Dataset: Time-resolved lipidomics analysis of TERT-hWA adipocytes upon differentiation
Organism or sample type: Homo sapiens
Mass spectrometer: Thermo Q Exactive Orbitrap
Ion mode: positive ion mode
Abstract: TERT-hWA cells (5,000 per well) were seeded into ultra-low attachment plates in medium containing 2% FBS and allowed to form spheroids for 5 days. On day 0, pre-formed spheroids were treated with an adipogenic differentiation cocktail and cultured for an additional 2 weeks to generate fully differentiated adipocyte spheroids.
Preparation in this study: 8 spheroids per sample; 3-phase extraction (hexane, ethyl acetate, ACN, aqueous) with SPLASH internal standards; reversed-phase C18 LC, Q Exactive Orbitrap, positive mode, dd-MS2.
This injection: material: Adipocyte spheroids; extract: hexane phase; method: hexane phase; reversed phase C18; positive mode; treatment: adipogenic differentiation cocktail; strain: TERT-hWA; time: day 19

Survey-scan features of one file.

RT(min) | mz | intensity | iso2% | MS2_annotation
20.82 | 926.8166 | 7.8e5 | - | C59H108NO6+
20.86 | 867.7411 | 9.3e5 | 19 |
21.00 | 905.7574 | 4.3e5 | - |
21.00 | 799.6798 | 3.2e5 | - |
21.04 | 841.7261 | 8.8e5 | 16 | C52H98O6 [M+Na]+
21.04 | 825.6953 | 8.7e5 | - |
21.04 | 436.3427 | 5.0e5 | - | C26H46NO4+
21.09 | 430.9143 | 1.1e6 | - |
21.09 | 414.2700 | 4.4e5 | - |
21.09 | 324.2172 | 3.2e5 | - |
21.13 | 907.7726 | 3.0e6 | 21 | C57H104O6 [M+Na]+
21.13 | 923.7467 | 7.0e5 | 26 |
21.13 | 930.8476 | 4.0e5 | - |
21.18 | 902.8168 | 6.2e6 | - | TG 54:3, C57H104O6 [M+NH4]+
21.27 | 810.7545 | 6.1e5 | 17 |
21.31 | 897.7294 | 3.8e6 | 27 |
21.31 | 876.8728 | 4.9e5 | - |
21.36 | 876.8016 | 1.1e8 | 20 | TG 52:2, C55H102O6 [M+NH4]+
21.36 | 881.7556 | 2.2e7 | 20 | C55H102O6 [M+Na]+
21.36 | 904.8301 | 5.2e6 | 21 |
21.36 | 960.8946 | 1.2e6 | 23 |
21.36 | 890.8154 | 7.7e5 | - | TG 53:2, C56H104O6 [M+NH4]+
21.36 | 949.7433 | 6.5e5 | 24 |
21.36 | 946.8795 | 6.2e5 | 24 |
21.36 | 932.8626 | 5.8e5 | - |
21.36 | 918.8488 | 4.3e5 | - |
21.36 | 603.5349 | 2.8e5 | - |
21.54 | 880.8187 | 1.1e6 | - |
21.54 | 850.7015 | 9.3e5 | 18 |
21.54 | 577.5189 | 9.2e5 | 10 | C37H69O4+
21.54 | 850.8542 | 6.3e5 | 19 |
21.54 | 907.8465 | 4.9e5 | - |
21.58 | 850.7863 | 1.3e8 | 18 |
21.58 | 855.7404 | 2.1e7 | 18 |
21.58 | 871.7142 | 3.3e6 | 22 |
21.58 | 934.8788 | 1.5e6 | 22 |
21.58 | 923.7271 | 8.0e5 | 21 |
21.58 | 920.8636 | 7.9e5 | 23 |
21.58 | 892.8311 | 5.6e5 | - |
21.58 | 913.6993 | 2.9e5 | 35 |
21.67 | 864.8006 | 1.2e6 | - | TG 51:1, C54H102O6 [M+NH4]+
21.67 | 928.8319 | 2.6e5 | - |
21.80 | 824.7710 | 3.5e7 | 17 |
21.80 | 551.5034 | 5.1e5 | - |
21.80 | 908.8636 | 4.6e5 | 21 |
21.80 | 894.8479 | 3.0e5 | - |
21.80 | 866.8117 | 2.7e5 | - |
21.84 | 829.7259 | 1.1e7 | 16 |
21.84 | 845.6998 | 1.9e6 | 22 |
21.93 | 838.7863 | 4.8e5 | 17 | TG 49:0, C52H100O6 [M+NH4]+
22.07 | 930.8495 | 5.2e5 | - |
22.07 | 935.8053 | 2.8e5 | 23 |
22.15 | 488.8732 | 4.8e5 | - |
22.24 | 556.8607 | 3.4e5 | - |
22.24 | 925.7637 | 2.9e5 | 31 |
22.29 | 904.8340 | 2.9e6 | 25 | TG 54:2, C57H106O6 [M+NH4]+
22.29 | 909.7894 | 1.5e6 | 23 | C57H106O6 [M+Na]+
22.34 | 675.6791 | 4.9e5 | - |
22.38 | 369.3520 | 2.8e6 | 4 |
22.38 | 680.6344 | 4.0e5 | - |
22.56 | 878.8185 | 7.8e6 | 20 | TG 52:1, C55H104O6 [M+NH4]+
22.56 | 883.7737 | 4.4e6 | 20 | C55H104O6 [M+Na]+
22.56 | 907.8503 | 2.6e5 | - |
22.61 | 899.7477 | 9.4e5 | 24 |
22.84 | 852.8027 | 3.1e6 | 17 |
22.84 | 873.7321 | 4.1e5 | 24 |
22.88 | 857.7580 | 1.9e6 | 19 |
23.11 | 932.8657 | 5.0e5 | 23 | TG 56:2, C59H110O6 [M+NH4]+
23.11 | 937.8211 | 3.9e5 | 21 | C59H110O6 [M+Na]+
23.52 | 911.8053 | 3.0e5 | - |
23.57 | 906.8511 | 3.7e5 | 23 | TG 54:1, C57H108O6 [M+NH4]+
23.61 | 429.2409 | 3.6e5 | - |
23.66 | 569.4340 | 5.7e5 | - |
23.97 | 960.8966 | 2.9e5 | 25 | TG 58:2, C61H114O6 [M+NH4]+
24.15 | 393.2982 | 2.8e5 | - |
26.90 | 369.1254 | 5.2e5 | - |
26.94 | 351.2435 | 7.2e5 | - |
27.07 | 327.0783 | 9.2e5 | - |
27.07 | 384.7725 | 5.7e5 | - |
27.07 | 545.3399 | 4.1e5 | - |
27.07 | 251.0470 | 3.1e5 | - |
27.07 | 297.2425 | 2.6e5 | - |
27.11 | 526.3622 | 7.9e5 | - |
27.11 | 371.3159 | 6.1e5 | - | C22H43O4+
27.11 | 419.3161 | 5.5e5 | - | C26H43O4+
27.11 | 259.1907 | 5.3e5 | - |
27.11 | 351.5780 | 4.8e5 | - |
27.11 | 447.3474 | 3.0e5 | - |
27.16 | 548.5046 | 3.8e6 | - |
27.16 | 550.5112 | 3.2e5 | - |
27.20 | 385.2741 | 2.6e5 | - |
27.24 | 271.1460 | 5.0e5 | - |
27.37 | 331.2027 | 2.8e5 | - |
27.42 | 279.1594 | 6.2e6 | - | C16H23O4+
27.42 | 391.2846 | 6.2e6 | - |
27.42 | 549.5080 | 1.5e6 | - |
27.42 | 331.0024 | 6.5e5 | - |
27.42 | 313.1929 | 6.3e5 | - |
27.46 | 314.1470 | 4.9e5 | - |
27.46 | 277.1285 | 4.3e5 | - | C12H21O7+
27.55 | 438.3795 | 5.3e5 | - | C23H52NO6+
27.55 | 492.4055 | 4.0e5 | - | C30H54NO4+
27.55 | 288.9555 | 3.4e5 | - |
27.55 | 267.1957 | 3.1e5 | - |
27.59 | 313.1437 | 2.2e6 | - | C19H20O4 [M+H]+
27.64 | 329.0053 | 2.0e6 | - |
27.64 | 251.1855 | 7.9e5 | - | C12H27O5+
27.64 | 267.1722 | 3.1e5 | - |
27.77 | 327.0083 | 2.1e6 | - |
27.98 | 392.2880 | 1.7e6 | - |
28.07 | 286.9585 | 1.1e6 | - |
28.12 | 284.9614 | 1.1e6 | - | C6H12Cl3O4P [M+H]+
28.16 | 304.2485 | 8.3e5 | - | C16H34NO4+
28.16 | 468.3902 | 3.0e5 | - |
28.20 | 287.2219 | 4.9e5 | - |
28.25 | 482.4058 | 4.4e5 | - | C25H56NO7+
28.99 | 280.1627 | 1.1e6 | - |
30.21 | 330.2195 | 2.8e5 | - |
30.97 | 553.4600 | 8.1e5 | - |
31.45 | 309.2040 | 2.9e5 | - |
31.45 | 570.4584 | 2.6e5 | - |
31.67 | 335.1256 | 8.8e5 | - |
31.67 | 441.2982 | 3.3e5 | - |
31.72 | 414.2703 | 8.0e5 | - |
32.12 | 301.1413 | 2.1e6 | - |
32.12 | 554.4633 | 3.5e5 | - |
32.20 | 413.2667 | 3.0e6 | - |
32.25 | 526.4321 | 3.3e5 | - |
32.34 | 410.8567 | 2.7e5 | - |
32.42 | 383.2045 | 4.9e5 | - |
32.51 | 302.1447 | 3.9e5 | - |
32.51 | 272.9417 | 3.6e5 | - |
32.56 | 340.9291 | 5.4e5 | - |
32.56 | 326.3783 | 5.2e5 | - |
32.56 | 284.9104 | 2.9e5 | - |
32.60 | 420.8854 | 1.1e6 | - |
32.60 | 352.8978 | 9.3e5 | 31 |
32.60 | 273.1675 | 8.6e5 | - |
32.60 | 488.8731 | 8.2e5 | - |
32.60 | 556.8605 | 6.8e5 | - |
32.60 | 692.8352 | 5.9e5 | - |
32.60 | 624.8478 | 5.8e5 | - |
32.60 | 255.0590 | 4.6e5 | - |
32.60 | 760.8226 | 4.3e5 | 37 |
32.60 | 408.9167 | 4.1e5 | - |
32.60 | 447.9045 | 4.1e5 | - |
32.60 | 299.1105 | 3.9e5 | - |
32.60 | 379.9169 | 3.9e5 | - |
32.60 | 476.9044 | 3.5e5 | - |
32.60 | 828.8099 | 3.4e5 | - |
32.60 | 544.8919 | 3.3e5 | - |
32.60 | 422.8822 | 3.1e5 | - |
32.60 | 515.8925 | 3.0e5 | - |
32.60 | 490.8698 | 3.0e5 | - |
32.60 | 731.8431 | 2.8e5 | - |
32.60 | 583.8798 | 2.7e5 | - |
32.60 | 833.8245 | 2.7e5 | - |
32.65 | 430.9140 | 1.8e7 | 2 |
32.65 | 362.9263 | 1.8e7 | 2 |
32.65 | 498.9015 | 1.3e7 | 3 |
32.65 | 566.8890 | 9.1e6 | 4 |
32.65 | 294.9390 | 8.5e6 | - |
32.65 | 634.8764 | 7.5e6 | 4 |
32.65 | 702.8638 | 6.2e6 | 4 |
32.65 | 770.8511 | 4.8e6 | 3 |
32.65 | 838.8385 | 3.8e6 | 4 |
32.65 | 906.8260 | 2.7e6 | 4 |
32.65 | 974.8136 | 2.2e6 | 5 |
32.65 | 1042.8012 | 1.4e6 | - |
32.65 | 736.8575 | 1.4e6 | - |
32.65 | 804.8448 | 1.3e6 | - |
32.65 | 872.8322 | 1.1e6 | - |
32.65 | 668.8703 | 1.1e6 | - |
32.65 | 1110.7887 | 1.0e6 | - |
32.65 | 940.8198 | 7.8e5 | - |
32.65 | 1178.7766 | 5.9e5 | - |
32.65 | 1008.8075 | 5.3e5 | - |
32.65 | 600.8830 | 5.0e5 | - |
32.65 | 737.3592 | 3.8e5 | - |
32.65 | 805.3464 | 3.7e5 | - |
32.65 | 839.3405 | 3.7e5 | - |
32.65 | 1076.7953 | 3.6e5 | - |
32.65 | 771.3528 | 3.6e5 | - |
32.65 | 703.3652 | 3.5e5 | - |
32.65 | 259.1518 | 2.8e5 | - |
32.65 | 873.3341 | 2.8e5 | - |
32.65 | 270.9779 | 2.8e5 | - |
32.65 | 669.3717 | 2.6e5 | - |
32.65 | 284.3313 | 2.6e5 | - |
32.65 | 907.3278 | 2.6e5 | - |
32.69 | 378.9004 | 9.4e5 | - |
32.69 | 446.8880 | 8.2e5 | - |
32.69 | 514.8757 | 5.8e5 | - |
32.69 | 300.8954 | 5.2e5 | - |
32.69 | 310.9129 | 4.9e5 | - |
32.69 | 368.8828 | 4.7e5 | - |
32.69 | 582.8630 | 3.9e5 | - |
32.69 | 436.8707 | 3.7e5 | - |
32.69 | 324.2171 | 3.5e5 | - |
32.69 | 650.8504 | 3.4e5 | - |
32.69 | 504.8587 | 3.2e5 | - |
32.69 | 786.8256 | 2.8e5 | - |
32.69 | 718.8382 | 2.8e5 | - |
32.69 | 351.0996 | 2.6e5 | - |
